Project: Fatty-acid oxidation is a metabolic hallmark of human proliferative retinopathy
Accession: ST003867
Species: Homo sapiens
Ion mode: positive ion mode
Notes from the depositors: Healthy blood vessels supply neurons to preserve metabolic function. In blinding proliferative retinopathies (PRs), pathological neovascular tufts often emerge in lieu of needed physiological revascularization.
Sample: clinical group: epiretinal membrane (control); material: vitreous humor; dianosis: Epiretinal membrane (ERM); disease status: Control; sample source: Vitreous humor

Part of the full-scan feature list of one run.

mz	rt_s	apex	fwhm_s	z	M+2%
156.138	393	2.5e5	4	-	-
83.085	393	1.5e5	5	-	-
234.928	393	1.3e5	8	-	-
111.021	393	1.1e5	3	-	-
160.133	393	1.1e5	3	-	-
113.060	393	1.0e5	4	-	-
124.112	393	8.6e4	15	-	-
667.478	393	7.9e4	7	2	-
137.045	394	3.4e5	5	-	-
213.991	394	1.5e5	3	-	-
291.045	394	9.8e5	5	1	-
113.476	394	2.2e5	4	-	-
114.660	394	2.1e5	3	-	-
125.090	394	1.8e5	26	-	-
358.310	394	1.2e5	5	-	-
255.017	394	9.9e4	3	-	-
86.071	395	1.4e6	4	-	-
152.022	395	3.2e5	5	-	-
177.075	395	3.0e5	5	-	-
228.122	395	2.6e5	3	-	-
250.104	395	1.9e5	4	-	-
111.021	395	1.1e5	3	-	-
235.973	395	9.6e4	3	-	-
217.107	396	4.5e5	4	-	-
146.154	396	3.3e5	4	-	-
113.477	396	1.9e5	3	-	-
290.050	396	1.5e5	5	-	-
358.812	396	1.1e5	4	-	-
158.118	396	1.0e5	3	-	-
257.176	396	1.3e5	23	-	-
462.146	396	8.8e4	69	-	-
159.092	397	1.6e5	4	-	-
249.061	397	3.9e5	4	1	-
357.347	397	2.2e5	3	-	-
146.060	397	1.5e5	4	-	-
427.389	397	1.0e5	3	-	-
173.081	397	9.6e4	43	-	-
136.112	398	2.3e5	3	-	-
327.004	398	9.0e4	3	-	-
782.569	398	2.7e5	4	1	-
97.969	398	1.6e5	15	-	-
130.065	398	8.0e4	5	-	-
267.112	399	3.6e5	6	1	-
172.956	399	2.4e5	8	-	-
118.086	399	1.8e5	2	-	-
162.112	399	1.3e5	5	-	-
111.092	399	1.1e5	27	-	-
118.065	399	6.3e5	14	-	-
227.079	399	2.2e5	3	1	-
214.084	399	7.8e4	5	-	-
146.980	400	7.1e5	10	-	-
217.107	400	5.2e5	4	-	-
265.089	400	4.1e5	6	1	-
113.964	400	3.2e5	35	-	-
196.170	400	1.5e5	46	-	-
98.512	400	1.1e5	6	-	-
205.068	400	1.0e5	20	-	-
114.091	400	7.6e5	42	-	-
784.586	400	1.3e5	4	1	-
214.095	400	8.5e4	44	-	-
146.092	401	8.5e5	4	1	-
786.601	401	2.6e5	4	1	-
788.617	401	3.5e5	5	1	12
155.154	401	2.1e5	4	1	-
228.196	401	1.5e5	41	-	-
80.948	402	2.3e5	6	-	-
399.358	402	1.4e5	5	1	-
421.340	402	1.9e5	4	1	-
758.569	403	4.2e5	4	1	-
184.144	403	1.4e5	13	-	-
209.092	404	2.3e5	4	1	-
192.065	404	1.2e5	5	-	-
214.084	404	7.8e4	31	-	-
217.107	405	5.3e5	10	-	-
329.316	405	2.8e5	4	1	-
130.050	405	2.4e5	8	-	-
732.554	405	1.5e5	4	1	-
102.128	405	3.8e5	6	1	-
319.166	405	1.2e5	5	1	-
268.154	405	7.8e4	5	-	-
734.569	407	3.9e5	5	1	9
174.014	407	3.5e5	7	1	-
273.938	407	9.2e4	5	-	-
135.003	407	6.3e5	26	1	-
234.928	407	1.9e5	12	-	-
155.010	407	8.4e4	4	-	-
520.333	408	1.7e5	5	1	-
128.131	408	5.2e5	2	-	-
203.053	408	2.5e5	9	-	-
364.121	408	1.8e5	3	-	-
393.309	409	6.3e5	4	1	-
173.130	409	6.0e5	2	-	-
218.100	409	5.3e5	2	-	-
706.538	409	8.3e4	4	1	-
88.076	410	7.5e5	3	-	-
371.327	410	2.9e5	4	1	-
346.025	410	9.3e4	6	-	-
266.011	410	1.5e5	4	-	-
103.054	410	9.2e4	4	-	-
149.060	411	4.6e5	5	1	-
365.105	411	3.3e5	4	1	-
287.993	411	2.7e5	5	1	-
131.049	411	2.2e5	5	-	-
188.068	411	1.7e5	3	-	-
405.161	411	1.5e5	4	-	-
415.117	411	1.5e5	4	-	-
274.061	411	1.1e5	4	-	-
355.980	411	1.1e5	6	-	-
261.032	411	1.0e5	4	-	-
407.066	411	9.3e4	3	-	-
118.065	411	5.3e5	36	-	-
217.094	411	2.2e5	4	-	-
157.110	411	2.2e5	4	-	-
196.118	411	1.9e5	4	-	-
126.118	411	1.4e5	4	-	-
109.092	411	1.3e5	4	-	-
190.086	411	1.2e5	4	-	-
137.087	411	9.9e4	4	-	-
166.090	411	9.5e4	4	-	-
110.098	411	9.0e4	3	-	-
393.135	411	8.4e4	3	-	-
156.104	411	8.2e4	3	-	-
172.124	411	8.2e4	4	-	-
182.081	412	5.1e5	2	-	-
296.043	412	2.4e5	5	1	-
364.031	412	9.1e4	5	-	-
269.082	412	8.9e4	4	-	-
413.211	412	8.1e4	3	-	-
138.093	412	7.9e4	3	-	-
354.075	412	9.9e4	4	-	-
260.106	412	8.5e4	4	-	-
144.066	413	8.2e4	6	-	-
136.076	413	1.4e6	2	-	-
406.132	413	9.4e5	5	1	-
203.223	414	1.5e5	32	-	-
364.121	414	1.3e5	4	-	-
301.285	414	8.5e5	4	1	-
217.107	415	5.5e5	13	-	-
123.044	415	3.6e5	4	-	-
122.096	415	3.4e5	5	1	-
204.063	415	1.8e5	4	-	-
119.049	415	1.7e5	4	-	-
429.101	415	1.3e5	3	-	-
137.079	415	1.2e5	4	-	-
277.027	415	9.9e4	5	-	-
439.056	415	8.2e4	4	-	-
124.087	415	1.4e6	10	-	-
303.988	415	3.5e5	5	1	-
147.044	415	2.1e5	4	-	-
362.020	415	1.4e5	5	1	-
282.006	415	1.4e5	5	-	-
371.975	416	1.4e5	5	-	-
439.963	416	9.3e4	5	-	-
174.149	418	6.4e5	4	1	-
270.978	419	1.5e5	9	-	-
365.277	420	8.5e5	5	1	-
343.295	420	4.0e5	4	1	-
240.232	420	9.1e4	5	-	-
144.982	420	9.8e5	28	-	-
236.907	420	1.2e5	10	-	-
158.154	421	6.1e5	5	1	-
129.052	421	1.4e5	8	-	-
147.993	421	9.4e4	6	-	-
250.178	421	2.4e5	42	1	-
564.359	422	1.0e5	4	1	-
87.055	422	5.3e5	6	-	-
132.102	423	1.6e6	2	-	-
111.055	423	1.0e5	10	-	-
211.119	423	8.3e4	4	-	-
86.096	423	1.3e6	2	-	-
90.091	424	8.6e5	4	1	-
116.082	424	3.1e5	6	-	-
100.076	425	4.2e5	28	-	-
321.996	425	3.3e5	5	1	-
126.066	425	9.1e4	4	-	-
133.105	426	1.1e6	5	1	-
254.009	426	5.4e5	5	1	-
312.041	426	4.0e5	5	1	-
329.142	426	2.7e5	4	1	-
232.027	426	2.0e5	4	-	-
339.098	426	1.9e5	3	-	-
407.085	426	1.7e5	4	-	-
397.130	426	1.7e5	4	1	-
295.035	426	1.6e5	4	-	-
475.073	426	1.2e5	4	-	-
192.040	426	1.0e5	4	-	-
492.174	426	1.0e5	3	-	-
317.116	426	8.9e4	3	-	-
273.053	426	8.9e4	4	-	-
244.053	426	8.3e4	5	-	-
217.107	426	4.7e5	3	-	-
389.983	427	2.1e5	5	-	-
104.082	427	1.8e5	4	-	-
128.143	428	5.0e5	5	1	-
273.254	428	1.2e5	5	1	-
150.128	428	1.2e6	4	1	-
281.105	429	9.0e4	4	-	-
124.112	430	1.3e5	40	-	-
303.087	430	8.7e4	3	-	-
192.159	430	1.6e6	4	1	-
